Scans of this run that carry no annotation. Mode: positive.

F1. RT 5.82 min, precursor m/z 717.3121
(423.2178; 17)
(438.2412; 16)
(479.2396; 12)
(523.2327; 45)
(539.2669; 21)
(540.2371; 62)
(566.2491; 14)
(569.2372; 14)
(583.2540; 65)
(584.2578; 14)
(598.2786; 23)
(611.2458; 16)
(642.2662; 37)
(643.2696; 18)
(653.2592; 28)
(657.2557; 16)
(685.2857; 100)
(717.3123; 38)

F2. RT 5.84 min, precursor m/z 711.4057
(71.0497; 5)
(79.0435; 5)
(83.0497; 6)
(120.0389; 4)
(218.2710; 14)
(219.1735; 9)
(251.0454; 4)
(303.3278; 9)
(307.1117; 4)
(363.1710; 6)
(383.8162; 4)
(635.0338; 4)
(655.3403; 14)
(711.4074; 100)

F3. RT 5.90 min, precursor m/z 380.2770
(62.9412; 6)
(81.0191; 100)
(94.0266; 76)
(95.0347; 7)
(108.0423; 12)
(136.0733; 14)
(150.0890; 21)
(164.1046; 12)
(178.1198; 14)
(220.7958; 14)
(220.8174; 9)
(222.1458; 35)
(238.1392; 6)
(250.1772; 16)

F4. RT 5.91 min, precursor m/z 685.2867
(59.0499; 25)
(74.0969; 26)
(489.2288; 21)
(490.2399; 14)
(499.2141; 14)
(515.2063; 20)
(516.2151; 42)
(517.2208; 23)
(519.2018; 15)
(533.2211; 25)
(534.2229; 15)
(543.2042; 17)
(561.2150; 19)
(575.2304; 18)
(593.2384; 29)
(621.2388; 100)
(635.2471; 28)
(653.2574; 14)

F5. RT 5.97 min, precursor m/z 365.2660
(83.0108; 15)
(94.8844; 2)
(293.9087; 2)
(303.3122; 5)
(303.3449; 4)
(305.2449; 11)
(309.1958; 3)
(365.2657; 100)

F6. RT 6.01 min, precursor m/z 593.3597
(57.0705; 14)
(83.0496; 8)
(143.1525; 3)
(251.0467; 67)
(300.9369; 3)
(307.1089; 67)
(357.8757; 3)
(363.1714; 100)
(419.2347; 23)
(487.2399; 4)
(533.2474; 8)
(574.6664; 3)

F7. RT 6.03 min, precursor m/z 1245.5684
(218.0490; 6)
(218.0753; 4)
(459.2157; 3)
(475.2115; 3)
(476.2170; 4)
(485.2341; 9)
(486.2032; 4)
(503.2449; 7)
(513.2264; 3)
(515.2448; 13)
(521.2477; 4)
(531.2386; 36)
(549.2468; 4)
(550.2568; 6)
(559.2341; 20)
(577.2427; 4)
(591.2592; 40)
(609.2701; 100)

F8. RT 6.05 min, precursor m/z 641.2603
(331.1285; 7)
(433.1993; 8)
(435.2173; 31)
(449.2385; 19)
(463.2108; 12)
(477.2314; 21)
(478.2368; 8)
(494.2317; 32)
(495.2383; 100)
(509.2596; 20)
(523.2305; 14)
(537.2530; 19)
(554.2552; 33)
(581.2390; 68)
(582.2452; 10)
(597.2692; 7)
(609.2292; 7)
(641.2593; 45)

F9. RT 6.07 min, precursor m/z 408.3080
(57.0704; 2)
(81.0190; 100)
(94.0267; 42)
(95.0347; 4)
(108.0420; 11)
(113.0091; 3)
(122.0577; 3)
(136.0735; 7)
(137.0818; 3)
(150.0886; 6)
(164.1043; 8)
(178.1203; 12)
(192.1360; 6)
(206.1511; 8)
(221.1750; 4)
(248.1631; 2)
(250.1776; 34)
(266.1728; 5)

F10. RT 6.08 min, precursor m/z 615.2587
(59.9141; 4)
(510.2022; 10)
(524.2202; 4)
(539.2414; 100)

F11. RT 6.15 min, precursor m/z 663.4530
(55.0283; 3)
(56.0069; 2)
(57.0706; 26)
(251.0466; 3)
(327.0780; 43)
(383.1399; 58)
(409.4691; 2)
(439.2031; 63)
(495.2655; 100)
(551.3290; 36)
(607.3879; 8)
(663.4586; 3)

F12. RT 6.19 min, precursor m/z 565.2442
(324.3139; 4)
(420.2295; 8)
(421.2370; 5)
(433.2372; 14)
(442.4488; 4)
(445.2003; 5)
(460.2239; 11)
(461.2347; 17)
(463.2131; 5)
(475.2503; 4)
(477.2669; 4)
(492.2109; 4)
(493.2562; 5)
(503.2441; 31)
(521.2563; 18)
(537.2565; 6)
(547.2700; 100)
(565.2428; 72)

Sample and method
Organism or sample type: Synechococcus elongatus
MS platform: Q Exactive HF
Extract: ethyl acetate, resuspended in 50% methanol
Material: cell extract
Treatment: no protein control
Genotype: cutA knockout
Data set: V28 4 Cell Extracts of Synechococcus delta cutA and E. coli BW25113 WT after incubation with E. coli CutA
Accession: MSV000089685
